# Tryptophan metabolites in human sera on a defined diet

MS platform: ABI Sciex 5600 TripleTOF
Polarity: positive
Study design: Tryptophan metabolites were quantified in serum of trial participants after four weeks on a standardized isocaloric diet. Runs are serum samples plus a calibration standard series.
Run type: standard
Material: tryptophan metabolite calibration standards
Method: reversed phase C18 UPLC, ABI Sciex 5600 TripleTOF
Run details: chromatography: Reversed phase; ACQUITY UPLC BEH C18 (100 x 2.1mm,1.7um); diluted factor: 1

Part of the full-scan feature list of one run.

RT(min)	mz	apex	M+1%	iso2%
14.22	285.168	1.1e2	-	-
14.22	259.199	6.7e1	-	-
14.26	393.350	2.2e2	-	-
14.26	373.321	2.0e2	-	-
14.26	443.391	2.0e2	-	-
14.26	251.196	1.9e2	-	-
14.26	327.121	1.4e2	-	-
14.26	352.356	1.4e2	-	-
14.26	293.176	1.2e2	-	-
14.26	309.244	1.1e2	-	-
14.26	373.150	9.5e1	-	-
14.26	197.138	9.3e1	-	-
14.26	243.151	7.1e1	-	-
14.26	117.081	6.1e1	-	-
14.30	429.375	9.4e1	-	-
14.30	184.908	9.4e1	-	-
14.30	257.279	8.8e1	-	-
14.30	279.155	7.9e1	-	-
14.34	307.264	2.2e2	-	-
14.34	213.171	2.2e2	-	-
14.34	367.346	2.2e2	-	-
14.34	395.292	2.1e2	-	-
14.34	484.449	2.0e2	-	-
14.34	385.235	1.8e2	-	-
14.34	355.117	1.7e2	-	-
14.34	209.105	1.5e2	-	-
14.34	339.318	1.5e2	-	-
14.34	235.161	1.5e2	-	-
14.34	221.213	1.5e2	-	-
14.34	311.219	1.4e2	-	-
14.34	359.339	1.3e2	-	-
14.34	263.268	1.3e2	-	-
14.34	253.170	1.2e2	-	-
14.34	237.174	1.2e2	-	-
14.34	183.123	1.2e2	-	-
14.34	281.170	1.1e2	-	-
14.34	299.196	1.1e2	-	-
14.34	181.141	1.0e2	-	-
14.34	255.152	1.0e2	-	-
14.34	224.096	1.0e2	-	-
